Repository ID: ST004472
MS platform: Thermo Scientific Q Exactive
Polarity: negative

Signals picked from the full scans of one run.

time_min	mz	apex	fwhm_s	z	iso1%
9.82	125.900	3.8e6	14	-	-
9.87	160.061	1.0e6	10	1	7
9.92	126.905	1.8e6	20	-	-
9.92	154.947	4.9e5	35	-	-
9.94	172.957	8.4e5	46	-	-
9.99	179.038	1.1e6	56	1	6
10.01	121.029	2.3e6	432	1	10
10.03	300.167	5.4e5	11	-	-
10.06	130.040	7.1e6	6	1	7
10.08	268.122	4.2e6	15	1	9
10.08	212.090	2.2e6	18	1	10
10.08	250.111	1.6e6	15	1	9
10.08	272.099	8.1e5	20	1	8
10.08	134.865	7.4e5	24	-	-
10.08	343.172	4.6e5	14	1	21
10.10	130.087	5.4e8	14	1	7
10.10	226.075	4.7e6	14	1	6
10.10	125.900	3.4e6	24	-	-
10.10	288.076	2.5e6	18	1	9
10.10	169.098	2.1e6	10	1	7
10.10	132.867	2.0e6	63	-	-
10.10	261.181	1.7e6	11	1	13
10.10	283.163	1.3e6	12	1	12
10.10	134.864	1.2e6	22	-	-
10.10	359.149	8.5e5	14	1	19
10.10	317.139	5.8e5	14	-	-
10.10	246.065	5.8e5	21	1	12
10.10	219.019	5.6e5	14	-	-
10.13	131.084	1.7e6	14	1	9
10.13	136.863	5.1e5	86	-	-
10.15	147.946	6.0e5	149	-	-
10.17	130.134	7.1e6	7	1	7
10.22	114.936	1.7e6	66	-	-
10.24	130.040	3.8e6	10	-	-
10.26	126.905	1.5e6	13	-	-
10.26	146.908	5.2e5	63	-	-
10.38	130.134	9.2e5	11	-	-
10.41	148.043	1.9e7	21	1	6
10.43	125.899	3.4e6	66	-	-
10.43	230.046	5.1e5	33	1	6
10.57	126.905	1.2e6	29	-	-
10.62	134.894	6.4e5	34	-	-
11.04	105.989	5.7e5	141	-	-
11.18	180.066	3.4e7	17	1	10
11.18	146.966	2.4e6	24	-	-
11.18	338.055	7.2e5	20	1	12
11.18	262.069	7.1e5	30	1	11
11.32	218.006	1.3e6	40	1	2
11.40	217.003	2.0e7	43	-	-
11.40	141.017	8.6e6	178	-	-
11.40	201.025	5.6e6	43	1	13
11.44	174.992	2.3e6	49	1	4
11.47	132.982	5.4e5	10	-	-
11.49	298.160	6.1e6	8	1	6
11.49	196.061	4.4e6	8	1	10
11.49	361.155	1.4e6	8	1	7
11.49	174.104	6.0e5	8	1	7
11.49	297.156	4.7e5	8	-	-
11.51	199.969	5.0e6	8	1	3
11.51	124.007	6.5e5	7	-	-
11.54	357.109	3.3e6	10	1	19
11.54	400.111	1.5e6	11	1	14
11.56	116.071	2.7e8	11	1	6
11.56	117.068	9.6e5	8	1	4
11.56	274.060	6.3e5	18	1	13
11.56	212.834	5.9e5	11	-	-
11.58	293.175	1.8e6	20	1	17
11.58	316.116	1.4e6	8	1	5
11.58	198.074	1.3e6	14	1	6
11.58	127.897	1.0e6	56	-	-
11.58	212.059	7.7e5	13	1	6
11.61	136.891	5.0e5	27	-	-
11.63	114.936	2.0e6	41	1	1
11.63	134.894	1.6e6	27	-	-
11.63	147.946	5.5e5	35	-	-
11.70	208.934	5.7e5	24	-	-
11.73	126.905	2.6e6	43	-	-
11.75	194.905	1.1e6	27	-	-
11.75	83.025	8.8e5	140	1	4
11.75	172.957	6.6e5	29	-	-
11.77	125.900	2.9e6	24	-	-
11.77	235.953	7.7e5	27	-	-
11.77	116.032	6.7e5	6	-	-
11.94	73.029	4.7e5	108	-	-
11.97	284.144	1.0e6	14	1	5
12.01	148.051	8.1e5	6	-	-
12.04	248.071	1.7e7	36	-	-
12.04	89.024	7.4e5	7	-	-
12.04	72.993	5.6e5	10	-	-
12.06	247.068	1.4e6	34	-	-
12.06	302.155	1.0e6	21	1	8
12.08	184.995	2.2e6	13	-	-
12.08	366.150	1.8e6	24	1	11
12.11	116.928	1.5e6	41	-	-
12.13	221.052	5.5e7	29	1	0
12.13	185.157	2.3e6	8	-	-
12.13	222.046	1.4e6	29	-	-
12.13	400.111	1.0e6	24	1	16
12.13	89.024	8.6e5	160	1	13
12.13	245.221	7.3e5	7	-	-
